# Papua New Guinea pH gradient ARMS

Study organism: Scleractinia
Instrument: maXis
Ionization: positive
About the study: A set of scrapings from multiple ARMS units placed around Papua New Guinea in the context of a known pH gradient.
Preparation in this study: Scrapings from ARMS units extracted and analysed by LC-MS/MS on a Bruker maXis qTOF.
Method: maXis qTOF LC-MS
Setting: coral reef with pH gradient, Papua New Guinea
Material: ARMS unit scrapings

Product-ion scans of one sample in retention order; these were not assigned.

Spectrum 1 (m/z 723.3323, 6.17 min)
    463.352,"100"
    464.354,"30"
    265.000,"22"
    203.046,"14"
    482.367,"14"
    643.416,"13"
    481.363,"13"
    465.359,"13"
    483.370,"12"
    393.450,"11"
    721.441,"10"
    262.162,"10"
    448.889,"9"
    239.056,"9"

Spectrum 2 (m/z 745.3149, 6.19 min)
    289.151,"100"
    311.059,"89"
    673.373,"84"
    331.170,"78"
    304.993,"76"
    603.815,"75"
    638.216,"75"
    406.332,"74"
    463.357,"74"
    530.183,"72"
    423.361,"71"
    509.246,"70"
    359.184,"68"
    456.239,"68"

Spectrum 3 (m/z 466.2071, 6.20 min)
    234.145,"100"
    235.151,"16"
    289.156,"12"
    201.904,"11"
    227.061,"10"
    109.097,"10"
    352.236,"10"
    179.115,"9"
    197.129,"9"
    255.080,"9"
    271.196,"9"
    293.173,"9"
    319.198,"9"
    121.070,"8"

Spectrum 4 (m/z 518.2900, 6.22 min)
    459.248,"100"
    104.106,"49"
    146.980,"30"
    313.272,"27"
    461.248,"26"
    460.244,"25"
    113.061,"14"
    149.060,"14"
    189.155,"12"
    184.071,"11"
    236.138,"11"
    91.052,"11"
    415.217,"11"
    347.159,"11"

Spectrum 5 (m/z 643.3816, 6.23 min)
    577.248,"100"
    417.760,"72"
    299.304,"51"
    452.856,"51"
    173.081,"50"
    417.195,"49"
    447.258,"49"
    485.242,"48"
    288.916,"46"
    115.078,"45"
    548.260,"45"
    323.919,"43"
    352.927,"43"
    231.034,"41"

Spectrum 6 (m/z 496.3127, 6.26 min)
    184.071,"100"
    236.114,"14"
    181.052,"12"
    307.245,"11"
    259.132,"11"
    283.258,"11"
    441.813,"11"
    104.107,"10"
    189.131,"10"
    225.165,"10"
    447.175,"10"
    449.193,"10"
    115.074,"10"
    185.069,"10"

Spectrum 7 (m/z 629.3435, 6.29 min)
    337.175,"100"
    491.260,"19"
    339.194,"18"
    331.158,"16"
    121.064,"15"
    309.160,"14"
    337.927,"14"
    608.329,"14"
    346.653,"13"
    381.165,"13"
    578.339,"13"
    145.098,"13"
    289.150,"13"
    307.914,"13"

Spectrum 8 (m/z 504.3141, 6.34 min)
    445.269,"100"
    104.107,"35"
    446.270,"31"
    146.982,"9"
    447.272,"7"
    105.110,"6"
    168.080,"6"
    448.988,"4"
    331.160,"4"
    173.095,"3"
    368.199,"3"
    99.104,"3"
    326.674,"3"
    272.129,"3"

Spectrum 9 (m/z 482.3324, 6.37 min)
    104.107,"100"
    184.072,"52"
    166.065,"12"
    125.000,"11"
    105.110,"9"
    480.201,"8"
    185.075,"5"
    218.102,"5"
    240.102,"5"
    480.348,"5"
    480.232,"4"
    194.930,"4"
    299.147,"4"
    465.364,"4"

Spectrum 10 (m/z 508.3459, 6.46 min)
    184.073,"100"
    104.107,"91"
    447.294,"32"
    339.179,"28"
    468.258,"28"
    168.070,"26"
    125.002,"25"
    168.093,"25"
    405.843,"25"
    439.264,"25"
    177.097,"24"
    498.240,"24"
    193.090,"23"
    268.151,"23"

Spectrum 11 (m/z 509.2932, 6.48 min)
    184.073,"100"
    104.107,"81"
    491.325,"16"
    493.338,"16"
    125.000,"15"
    395.241,"14"
    220.932,"13"
    277.957,"13"
    420.250,"12"
    255.121,"11"
    172.064,"11"
    177.166,"10"
    269.227,"10"
    260.165,"10"

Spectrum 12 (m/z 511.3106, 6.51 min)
    184.072,"100"
    104.108,"43"
    509.329,"38"
    493.329,"36"
    195.125,"29"
    176.114,"26"
    467.345,"23"
    185.080,"22"
    194.128,"19"
    187.073,"16"
    358.204,"15"
    445.102,"15"
    125.008,"15"
    234.929,"14"

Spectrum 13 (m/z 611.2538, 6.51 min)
    237.216,"100"
    104.111,"92"
    342.898,"92"
    553.337,"84"
    329.315,"79"
    340.867,"78"
    223.118,"76"
    333.201,"76"
    571.318,"76"
    427.198,"75"
    463.279,"75"
    609.307,"75"
    165.096,"74"
    316.867,"74"

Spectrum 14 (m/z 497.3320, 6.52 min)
    104.107,"100"
    184.073,"82"
    327.232,"72"
    366.055,"33"
    495.319,"30"
    168.075,"30"
    105.106,"29"
    482.380,"29"
    331.206,"28"
    206.918,"26"
    222.230,"26"
    152.118,"25"
    169.117,"25"
    182.974,"24"

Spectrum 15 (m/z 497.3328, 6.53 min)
    104.108,"100"
    184.073,"68"
    495.340,"67"
    125.002,"35"
    327.227,"28"
    229.073,"26"
    161.128,"24"
    105.112,"23"
    166.061,"23"
    355.232,"23"
    135.009,"23"
    265.044,"23"
    232.938,"22"
    377.297,"22"

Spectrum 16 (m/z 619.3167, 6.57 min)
    550.225,"100"
    351.263,"95"
    530.299,"89"
    277.062,"76"
    301.126,"67"
    358.152,"65"
    175.132,"63"
    255.057,"63"
    389.941,"62"
    165.055,"61"
    273.121,"61"
    262.922,"59"
    357.019,"59"
    531.309,"58"

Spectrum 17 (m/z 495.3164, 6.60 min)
    327.228,"100"
    184.075,"92"
    104.107,"85"
    355.220,"84"
    220.936,"81"
    411.282,"50"
    358.027,"38"
    409.291,"35"
    379.092,"34"
    262.156,"34"
    403.246,"34"
    414.311,"34"
    239.234,"33"
    493.361,"32"

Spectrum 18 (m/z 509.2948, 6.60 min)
    507.298,"100"
    184.072,"64"
    104.110,"55"
    491.313,"54"
    400.254,"32"
    288.919,"29"
    315.140,"29"
    339.193,"29"
    413.728,"29"
    97.105,"29"
    197.065,"28"
    441.056,"27"
    186.073,"26"
    136.089,"26"

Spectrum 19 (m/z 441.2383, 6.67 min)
    373.165,"100"
    313.121,"79"
    371.167,"76"
    178.129,"63"
    313.209,"61"
    303.164,"59"
    173.084,"53"
    213.937,"51"
    145.105,"50"
    332.705,"50"
    302.180,"49"
    131.990,"48"
    213.157,"47"
    308.842,"47"

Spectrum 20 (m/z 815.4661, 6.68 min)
    174.972,"100"
    169.089,"78"
    372.158,"76"
    293.150,"74"
    243.937,"72"
    461.064,"72"
    107.964,"67"
    349.285,"67"
    177.161,"64"
    330.921,"64"
    336.935,"63"
    377.324,"63"
    264.918,"62"
    135.000,"59"

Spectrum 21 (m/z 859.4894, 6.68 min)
    226.951,"100"
    541.343,"85"
    359.155,"84"
    186.133,"81"
    793.284,"77"
    385.881,"67"
    391.933,"67"
    438.223,"67"
    606.833,"65"
    313.116,"64"
    379.109,"64"
    855.564,"64"
    435.224,"61"
    570.312,"61"

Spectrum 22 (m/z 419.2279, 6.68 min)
    417.300,"100"
    130.059,"93"
    179.108,"89"
    307.092,"88"
    225.186,"83"
    206.092,"81"
    305.165,"80"
    251.138,"78"
    335.276,"78"
    259.165,"77"
    245.138,"75"
    339.223,"75"
    213.143,"74"
    205.119,"72"

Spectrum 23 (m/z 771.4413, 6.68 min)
    313.120,"100"
    769.462,"92"
    466.104,"91"
    560.323,"75"
    365.127,"71"
    123.078,"69"
    128.042,"68"
    499.868,"67"
    149.066,"66"
    634.266,"66"
    745.398,"66"
    399.105,"65"
    582.414,"65"
    544.202,"64"

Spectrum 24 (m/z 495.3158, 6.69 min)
    327.230,"100"
    411.290,"42"
    355.219,"31"
    328.229,"20"
    261.181,"11"
    306.868,"11"
    303.117,"11"
    401.171,"11"
    125.004,"10"
    367.244,"10"
    285.123,"10"
    282.919,"10"
    104.106,"9"
    322.082,"9"

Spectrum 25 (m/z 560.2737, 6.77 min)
    309.115,"100"
    291.133,"48"
    327.127,"27"
    310.118,"26"
    293.149,"23"
    211.147,"20"
    271.164,"17"
    129.070,"9"
    143.085,"9"
    311.126,"9"
    169.101,"8"
    183.115,"7"
    197.131,"6"
    292.142,"6"

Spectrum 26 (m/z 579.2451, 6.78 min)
    309.116,"100"
    327.125,"32"
    310.118,"24"
    315.131,"12"
    328.131,"10"
    313.117,"10"
    311.135,"8"
    293.138,"6"
    497.360,"4"
    326.117,"3"
    180.009,"3"

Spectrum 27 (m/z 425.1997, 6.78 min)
    309.116,"100"
    328.125,"28"
    327.127,"22"
    169.099,"20"
    423.268,"20"
    310.116,"19"
    311.127,"19"
    119.086,"16"
    315.129,"15"
    131.086,"14"
    155.087,"14"
    267.105,"12"
    105.067,"12"
    143.083,"12"

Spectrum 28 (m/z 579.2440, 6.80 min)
    309.117,"100"
    310.120,"28"
    327.125,"26"
    311.127,"11"
    313.120,"10"
    314.109,"10"
    184.073,"8"
    329.145,"8"
    315.126,"7"
    157.099,"6"
    219.155,"6"
    328.130,"6"
    442.348,"6"
    220.040,"6"

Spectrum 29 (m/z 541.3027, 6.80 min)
    539.351,"100"
    371.271,"56"
    246.207,"55"
    286.128,"55"
    105.069,"54"
    325.146,"54"
    516.325,"53"
    368.179,"52"
    305.162,"49"
    311.206,"48"
    159.164,"47"
    378.228,"46"
    163.072,"44"
    227.140,"44"

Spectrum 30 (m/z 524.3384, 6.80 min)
    184.073,"100"
    104.107,"44"
    524.340,"28"
    258.115,"26"
    447.300,"23"
    507.323,"20"
    105.071,"20"
    224.902,"19"
    506.366,"19"
    185.076,"18"
    506.314,"18"
    307.102,"17"
    140.046,"16"
    436.307,"16"

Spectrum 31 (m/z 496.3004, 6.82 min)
    172.109,"100"
    274.062,"99"
    338.150,"90"
    329.238,"88"
    411.823,"84"
    394.102,"78"
    330.161,"75"
    435.292,"73"
    308.817,"71"
    371.248,"70"
    431.176,"70"
    315.260,"69"
    474.066,"69"
    377.266,"68"

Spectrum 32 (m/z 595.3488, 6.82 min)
    217.109,"100"
    351.210,"99"
    460.854,"99"
    279.109,"96"
    361.239,"93"
    439.114,"92"
    322.089,"90"
    592.891,"89"
    592.391,"85"
    401.285,"83"
    531.095,"81"
    257.072,"79"
    167.107,"78"
    326.903,"76"

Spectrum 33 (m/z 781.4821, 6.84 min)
    779.502,"100"
    281.144,"96"
    495.338,"88"
    226.948,"75"
    510.351,"68"
    138.067,"66"
    325.203,"64"
    581.149,"64"
    243.939,"62"
    624.260,"62"
    318.250,"59"
    427.111,"59"
    509.182,"59"
    648.087,"58"

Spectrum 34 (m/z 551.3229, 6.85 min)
    159.111,"100"
    184.078,"100"
    177.131,"98"
    258.111,"98"
    230.107,"97"
    369.119,"95"
    463.373,"95"
    224.174,"92"
    161.133,"90"
    197.126,"89"
    370.922,"89"
    217.088,"87"
    317.143,"87"
    493.321,"87"

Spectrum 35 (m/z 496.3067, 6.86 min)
    226.953,"100"
    311.073,"58"
    157.099,"56"
    196.171,"54"
    233.184,"54"
    224.931,"51"
    146.094,"50"
    169.049,"46"
    319.177,"46"
    401.301,"46"
    239.015,"45"
    481.257,"45"
    275.265,"45"
    327.230,"45"

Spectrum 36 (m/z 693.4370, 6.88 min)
    295.153,"100"
    691.368,"89"
    487.079,"88"
    521.729,"82"
    195.990,"79"
    336.928,"78"
    309.218,"76"
    527.811,"76"
    604.377,"76"
    223.132,"75"
    471.354,"74"
    347.909,"72"
    179.107,"71"
    288.920,"71"

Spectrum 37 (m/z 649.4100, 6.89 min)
    526.481,"100"
    343.211,"93"
    363.147,"87"
    407.235,"87"
    387.269,"85"
    435.235,"83"
    405.302,"81"
    584.349,"81"
    567.337,"80"
    226.951,"78"
    393.205,"78"
    407.267,"78"
    547.361,"78"
    255.165,"77"

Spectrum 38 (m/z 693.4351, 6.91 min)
    197.081,"100"
    691.424,"99"
    678.428,"97"
    215.143,"96"
    625.310,"96"
    612.048,"94"
    631.296,"93"
    133.088,"91"
    374.133,"90"
    602.275,"90"
    182.122,"85"
    331.217,"85"
    557.268,"81"
    448.197,"79"

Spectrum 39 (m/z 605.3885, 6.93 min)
    367.203,"100"
    431.082,"95"
    262.922,"90"
    305.114,"89"
    119.086,"85"
    315.125,"84"
    225.144,"82"
    249.149,"82"
    295.082,"82"
    319.182,"81"
    524.321,"81"
    377.278,"79"
    455.105,"79"
    429.241,"78"

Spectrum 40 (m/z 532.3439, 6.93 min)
    473.298,"100"
    104.107,"35"
    474.306,"23"
    146.978,"13"
    475.322,"10"
    108.092,"10"
    265.106,"8"
    243.061,"8"
    163.118,"8"
    168.076,"8"
    105.111,"7"
    220.936,"7"
    253.199,"7"
    309.230,"7"

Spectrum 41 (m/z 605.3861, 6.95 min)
    200.951,"100"
    373.238,"69"
    176.132,"62"
    461.349,"62"
    163.072,"60"
    210.042,"60"
    260.072,"57"
    248.026,"54"
    111.115,"52"
    181.082,"52"
    295.092,"52"
    130.964,"51"
    176.024,"50"
    245.069,"50"

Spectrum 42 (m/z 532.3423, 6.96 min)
    473.301,"100"
    104.106,"61"
    474.301,"39"
    475.298,"32"
    294.686,"25"
    445.277,"24"
    267.122,"23"
    495.322,"23"
    441.102,"22"
    483.164,"22"
    384.873,"22"
    247.167,"22"
    424.997,"22"
    286.149,"21"

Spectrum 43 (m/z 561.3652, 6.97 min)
    501.302,"100"
    340.129,"80"
    262.259,"67"
    525.343,"65"
    559.355,"63"
    165.027,"62"
    559.258,"60"
    109.108,"59"
    347.239,"59"
    559.323,"59"
    267.220,"58"
    461.308,"58"
    135.120,"56"
    267.164,"56"

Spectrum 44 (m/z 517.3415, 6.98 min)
    386.201,"100"
    205.088,"93"
    143.108,"90"
    255.161,"89"
    320.227,"85"
    125.000,"84"
    260.891,"84"
    246.186,"82"
    291.079,"81"
    184.110,"79"
    343.153,"79"
    252.104,"78"
    277.064,"78"
    430.289,"77"

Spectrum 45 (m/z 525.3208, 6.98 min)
    522.397,"100"
    523.348,"92"
    127.120,"77"
    139.014,"76"
    377.193,"76"
    522.859,"76"
    386.363,"73"
    236.925,"72"
    283.057,"72"
    315.127,"72"
    520.295,"69"
    396.144,"68"
    417.367,"68"
    381.348,"66"

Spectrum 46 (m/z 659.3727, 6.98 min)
    371.186,"100"
    383.878,"89"
    419.296,"89"
    372.046,"80"
    389.193,"76"
    405.263,"72"
    125.060,"71"
    163.110,"70"
    263.159,"69"
    337.207,"69"
    372.200,"69"
    513.229,"69"
    124.980,"67"
    287.143,"66"

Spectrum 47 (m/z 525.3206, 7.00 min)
    522.395,"100"
    245.231,"54"
    319.170,"53"
    471.351,"53"
    503.795,"52"
    522.345,"51"
    484.582,"50"
    245.141,"49"
    265.154,"48"
    414.874,"48"
    435.307,"48"
    365.180,"46"
    471.273,"46"
    219.182,"45"

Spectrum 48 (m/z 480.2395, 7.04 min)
    442.292,"100"
    443.293,"35"
    478.270,"25"
    183.060,"23"
    411.193,"21"
    230.928,"20"
    449.323,"20"
    169.052,"18"
    191.183,"18"
    278.152,"18"
    377.257,"18"
    213.151,"17"
    377.192,"17"
    420.298,"17"

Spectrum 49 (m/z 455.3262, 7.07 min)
    135.117,"100"
    171.116,"37"
    147.118,"35"
    175.148,"33"
    203.134,"28"
    133.101,"26"
    137.098,"26"
    161.130,"24"
    205.157,"22"
    385.178,"21"
    97.066,"21"
    302.180,"20"
    224.040,"19"
    229.160,"19"

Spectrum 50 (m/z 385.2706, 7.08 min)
    287.200,"100"
    195.106,"93"
    217.074,"90"
    245.144,"87"
    144.102,"83"
    294.125,"78"
    207.067,"77"
    229.121,"75"
    283.124,"75"
    221.137,"71"
    277.098,"70"
    204.108,"65"
    317.214,"62"
    186.929,"48"

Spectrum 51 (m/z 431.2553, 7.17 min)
    394.762,"100"
    158.962,"98"
    226.950,"70"
    407.135,"70"
    349.333,"68"
    352.293,"66"
    315.165,"62"
    393.320,"60"
    207.179,"57"
    365.252,"57"
    163.153,"52"
    191.084,"52"
    293.180,"52"
    319.106,"50"

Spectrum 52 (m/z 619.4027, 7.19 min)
    276.889,"100"
    483.361,"81"
    397.316,"78"
    169.104,"75"
    229.090,"74"
    465.325,"72"
    483.067,"72"
    438.845,"69"
    350.904,"67"
    531.407,"67"
    323.200,"64"
    335.213,"64"
    518.412,"64"
    587.794,"64"

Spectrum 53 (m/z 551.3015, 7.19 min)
    491.307,"100"
    493.343,"47"
    492.311,"40"
    447.313,"36"
    175.032,"35"
    281.128,"35"
    423.270,"32"
    513.368,"32"
    173.078,"30"
    259.927,"29"
    197.087,"29"
    285.960,"29"
    117.092,"28"
    249.148,"28"

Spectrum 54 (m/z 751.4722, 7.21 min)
    749.467,"100"
    331.289,"93"
    347.887,"90"
    209.163,"85"
    185.129,"83"
    478.834,"83"
    748.506,"78"
    167.081,"77"
    223.171,"75"
    434.293,"75"
    589.422,"75"
    548.358,"74"
    222.125,"72"
    226.954,"71"

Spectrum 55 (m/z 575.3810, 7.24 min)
    123.118,"100"
    291.132,"89"
    347.230,"65"
    305.106,"59"
    322.231,"58"
    379.228,"56"
    509.317,"56"
    237.109,"55"
    351.221,"55"
    573.343,"55"
    237.078,"54"
    495.365,"54"
    335.100,"53"
    192.112,"52"

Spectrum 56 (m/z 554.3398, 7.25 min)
    475.143,"100"
    551.344,"85"
    417.749,"82"
    551.259,"82"
    489.351,"74"
    330.132,"72"
    288.916,"71"
    184.074,"69"
    187.108,"68"
    246.073,"68"
    292.918,"68"
    359.101,"65"
    488.308,"65"
    268.930,"64"

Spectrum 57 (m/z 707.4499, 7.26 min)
    649.424,"100"
    705.452,"98"
    704.885,"91"
    704.406,"85"
    417.297,"83"
    216.945,"80"
    705.504,"80"
    249.151,"78"
    129.990,"77"
    180.948,"77"
    298.184,"75"
    461.290,"74"
    437.273,"72"
    686.471,"72"

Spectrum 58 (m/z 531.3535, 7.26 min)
    495.338,"100"
    496.350,"83"
    529.350,"83"
    128.951,"48"
    373.168,"43"
    323.115,"42"
    316.963,"41"
    279.136,"41"
    178.105,"39"
    405.322,"38"
    387.309,"38"
    418.302,"38"
    353.934,"37"
    347.264,"34"

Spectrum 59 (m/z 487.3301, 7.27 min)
    485.327,"100"
    297.179,"74"
    132.996,"66"
    310.680,"55"
    123.111,"51"
    200.973,"50"
    485.362,"50"
    382.856,"49"
    239.237,"44"
    448.328,"44"
    275.041,"42"
    143.084,"41"
    333.165,"41"
    430.284,"41"

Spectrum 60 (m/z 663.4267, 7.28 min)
    158.965,"100"
    548.375,"90"
    189.120,"89"
    203.103,"89"
    271.033,"86"
    224.094,"85"
    335.221,"83"
    396.199,"82"
    135.000,"78"
    471.316,"76"
    156.095,"75"
    373.214,"75"
    403.285,"75"
    237.072,"74"

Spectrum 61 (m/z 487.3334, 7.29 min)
    485.291,"100"
    439.117,"79"
    283.036,"54"
    359.154,"52"
    109.104,"50"
    199.163,"48"
    309.170,"48"
    321.203,"48"
    399.151,"46"
    172.877,"45"
    139.035,"44"
    350.219,"44"
    136.987,"40"
    255.143,"40"

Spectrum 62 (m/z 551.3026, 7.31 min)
    491.314,"100"
    492.321,"53"
    434.862,"48"
    179.044,"45"
    147.120,"41"
    297.177,"41"
    310.193,"39"
    256.133,"37"
    215.117,"36"
    269.113,"36"
    350.230,"36"
    179.070,"35"
    268.118,"34"
    464.840,"34"

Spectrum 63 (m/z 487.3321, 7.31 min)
    367.192,"100"
    254.120,"85"
    179.007,"79"
    485.290,"73"
    393.245,"70"
    242.087,"66"
    229.157,"63"
    369.119,"63"
    404.745,"63"
    200.947,"60"
    224.896,"57"
    201.165,"56"
    425.796,"55"
    230.929,"54"

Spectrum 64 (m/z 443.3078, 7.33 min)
    246.064,"100"
    327.260,"97"
    184.120,"89"
    377.308,"88"
    95.086,"86"
    305.253,"85"
    400.194,"85"
    311.154,"83"
    423.324,"83"
    191.076,"82"
    271.161,"80"
    410.270,"80"
    226.945,"76"
    396.254,"70"

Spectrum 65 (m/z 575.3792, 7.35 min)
    495.338,"100"
    515.371,"94"
    573.153,"54"
    496.341,"53"
    197.081,"52"
    307.121,"51"
    209.129,"50"
    291.136,"50"
    180.095,"48"
    262.926,"48"
    264.160,"45"
    335.221,"45"
    493.949,"45"
    304.912,"45"

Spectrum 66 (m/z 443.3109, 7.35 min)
    163.072,"100"
    396.163,"91"
    185.064,"88"
    313.260,"87"
    214.918,"81"
    109.104,"79"
    259.055,"78"
    263.104,"78"
    196.883,"75"
    359.256,"72"
    149.126,"69"
    181.047,"69"
    367.233,"69"
    336.881,"68"

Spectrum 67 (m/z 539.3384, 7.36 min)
    479.350,"100"
    537.349,"85"
    369.325,"55"
    480.357,"51"
    454.850,"49"
    356.913,"47"
    243.172,"45"
    217.133,"44"
    230.911,"44"
    390.853,"44"
    419.312,"44"
    481.309,"42"
    487.320,"42"
    201.953,"41"

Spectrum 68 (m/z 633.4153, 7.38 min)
    226.952,"100"
    403.302,"65"
    424.901,"65"
    554.345,"62"
    294.022,"61"
    535.981,"60"
    179.102,"58"
    427.156,"58"
    305.245,"54"
    251.150,"51"
    591.195,"51"
    604.230,"51"
    405.275,"50"
    436.324,"50"

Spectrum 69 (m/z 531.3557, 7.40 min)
    201.164,"100"
    465.343,"94"
    171.123,"84"
    393.225,"83"
    524.852,"82"
    284.102,"76"
    155.085,"72"
    343.148,"70"
    347.174,"69"
    158.963,"67"
    444.350,"66"
    181.084,"65"
    344.909,"65"
    377.191,"65"

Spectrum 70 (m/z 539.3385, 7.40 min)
    480.347,"100"
    200.949,"82"
    199.144,"69"
    135.125,"67"
    436.298,"66"
    480.279,"65"
    449.238,"64"
    478.342,"64"
    266.078,"60"
    201.958,"58"
    143.086,"56"
    375.138,"56"
    251.200,"55"
    315.196,"55"

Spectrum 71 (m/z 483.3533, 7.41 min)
    109.099,"100"
    247.072,"70"
    131.006,"69"
    481.353,"62"
    413.229,"58"
    201.020,"55"
    277.174,"55"
    165.088,"54"
    271.085,"54"
    212.164,"53"
    481.259,"53"
    194.936,"50"
    221.124,"50"
    467.271,"50"

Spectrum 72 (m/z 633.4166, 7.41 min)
    181.124,"100"
    235.191,"97"
    319.216,"94"
    173.076,"91"
    191.180,"87"
    563.386,"84"
    322.338,"83"
    209.085,"81"
    226.950,"78"
    492.326,"77"
    263.132,"75"
    138.060,"74"
    499.354,"74"
    435.326,"71"

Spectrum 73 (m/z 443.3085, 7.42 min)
    135.076,"100"
    238.136,"97"
    236.934,"76"
    123.111,"72"
    441.314,"72"
    211.145,"70"
    303.151,"68"
    441.356,"66"
    440.094,"62"
    220.935,"61"
    369.184,"61"
    368.217,"59"
    225.155,"58"
    335.654,"58"

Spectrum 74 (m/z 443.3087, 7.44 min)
    303.143,"100"
    142.031,"68"
    304.912,"67"
    170.965,"59"
    186.086,"59"
    149.053,"58"
    194.081,"53"
    384.291,"53"
    236.922,"51"
    220.932,"50"
    384.190,"49"
    191.028,"43"
    367.065,"43"
    307.824,"42"

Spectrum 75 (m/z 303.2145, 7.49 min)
    119.087,"100"
    133.102,"83"
    131.086,"74"
    105.071,"67"
    109.101,"56"
    91.055,"52"
    161.132,"45"
    243.170,"44"
    117.072,"42"
    95.087,"41"
    147.117,"37"
    107.088,"36"
    145.100,"35"
    93.068,"34"

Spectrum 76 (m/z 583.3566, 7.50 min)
    507.299,"100"
    581.360,"79"
    233.185,"73"
    241.203,"69"
    581.771,"69"
    399.208,"68"
    48.905,"67"
    378.423,"62"
    347.195,"60"
    419.305,"58"
    575.351,"55"
    117.090,"54"
    185.113,"54"
    323.205,"54"

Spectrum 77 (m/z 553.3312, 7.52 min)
    324.192,"100"
    551.388,"67"
    505.363,"65"
    145.100,"59"
    381.199,"59"
    491.289,"57"
    161.133,"56"
    515.412,"56"
    440.257,"55"
    295.231,"54"
    323.193,"54"
    331.221,"54"
    347.191,"54"
    220.932,"53"

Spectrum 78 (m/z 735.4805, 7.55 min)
    243.941,"100"
    329.152,"100"
    251.168,"82"
    733.405,"81"
    189.133,"80"
    368.182,"80"
    458.382,"80"
    123.042,"77"
    506.092,"77"
    370.243,"74"
    469.368,"74"
    585.334,"72"
    349.187,"70"
    493.334,"70"

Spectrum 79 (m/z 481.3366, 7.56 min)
    329.242,"100"
    191.107,"55"
    192.111,"19"
    407.108,"16"
    232.131,"14"
    461.359,"14"
    367.283,"13"
    453.302,"13"
    289.157,"13"
    465.249,"13"
    129.986,"13"
    330.252,"13"
    156.001,"13"
    183.104,"12"

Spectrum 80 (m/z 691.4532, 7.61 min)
    689.442,"100"
    226.945,"99"
    461.225,"69"
    378.341,"57"
    505.390,"57"
    601.460,"54"
    284.897,"53"
    688.396,"53"
    414.245,"52"
    519.350,"52"
    547.827,"50"
    689.406,"48"
    216.919,"47"
    290.915,"47"

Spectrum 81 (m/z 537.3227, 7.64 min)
    477.335,"100"
    231.133,"30"
    478.349,"19"
    373.311,"16"
    265.129,"16"
    479.331,"16"
    535.353,"15"
    329.092,"15"
    477.516,"15"
    210.094,"14"
    292.228,"14"
    226.910,"14"
    107.089,"13"
    386.930,"13"

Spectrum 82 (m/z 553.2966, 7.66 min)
    550.381,"100"
    551.254,"99"
    475.253,"90"
    105.068,"77"
    239.158,"74"
    125.095,"73"
    381.236,"71"
    244.158,"70"
    259.091,"70"
    517.830,"67"
    509.302,"66"
    550.264,"66"
    271.204,"65"
    301.140,"65"

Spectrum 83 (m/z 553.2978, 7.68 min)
    475.230,"100"
    119.086,"89"
    435.257,"76"
    326.911,"69"
    527.296,"69"
    537.388,"67"
    347.194,"59"
    203.143,"58"
    139.009,"57"
    220.962,"57"
    542.489,"57"
    293.204,"56"
    534.283,"56"
    191.145,"54"

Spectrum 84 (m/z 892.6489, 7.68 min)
    537.355,"100"
    538.357,"56"
    539.363,"23"
    462.270,"10"
    423.242,"9"
    399.955,"9"
    265.161,"9"
    633.373,"9"
    392.165,"8"
    537.434,"8"
    477.363,"8"
    538.976,"8"
    378.333,"8"
    294.941,"8"

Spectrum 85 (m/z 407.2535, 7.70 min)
    295.154,"100"
    281.174,"92"
    231.138,"61"
    278.203,"51"
    190.178,"50"
    149.024,"46"
    295.243,"46"
    107.968,"45"
    226.960,"45"
    311.186,"44"
    169.052,"43"
    347.283,"43"
    194.936,"41"
    339.223,"41"

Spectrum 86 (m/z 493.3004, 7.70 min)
    187.073,"100"
    423.223,"73"
    176.115,"70"
    491.421,"41"
    305.093,"41"
    127.111,"39"
    313.899,"39"
    357.840,"37"
    198.156,"35"
    384.838,"35"
    385.373,"35"
    278.841,"34"
    191.135,"34"
    198.114,"34"

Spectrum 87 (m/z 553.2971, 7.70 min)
    194.939,"100"
    299.201,"84"
    213.169,"69"
    284.972,"63"
    493.252,"63"
    151.077,"62"
    262.921,"62"
    422.310,"62"
    485.319,"62"
    310.937,"61"
    237.103,"58"
    149.027,"57"
    274.264,"57"
    487.241,"57"

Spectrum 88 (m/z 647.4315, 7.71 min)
    645.416,"100"
    371.164,"82"
    243.117,"72"
    300.198,"63"
    605.157,"60"
    299.206,"58"
    378.245,"57"
    252.186,"56"
    308.915,"55"
    461.342,"55"
    301.914,"54"
    373.230,"54"
    577.396,"54"
    226.945,"53"

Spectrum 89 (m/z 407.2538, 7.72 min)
    281.173,"100"
    295.156,"73"
    297.158,"70"
    167.035,"63"
    307.291,"55"
    314.033,"55"
    242.903,"53"
    318.191,"52"
    295.219,"51"
    326.167,"51"
    123.043,"47"
    224.938,"47"
    336.174,"47"
    329.201,"46"

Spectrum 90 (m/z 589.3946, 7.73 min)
    507.299,"100"
    321.247,"86"
    509.328,"80"
    360.896,"79"
    310.302,"75"
    263.127,"74"
    384.144,"74"
    507.331,"74"
    455.301,"69"
    587.388,"69"
    324.208,"67"
    459.481,"67"
    491.353,"67"
    299.123,"65"

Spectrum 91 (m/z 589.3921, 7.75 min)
    235.136,"100"
    349.271,"97"
    220.069,"96"
    164.919,"91"
    305.131,"91"
    334.882,"91"
    587.423,"90"
    373.206,"87"
    445.340,"87"
    545.376,"86"
    319.266,"84"
    191.016,"83"
    256.168,"81"
    311.185,"81"
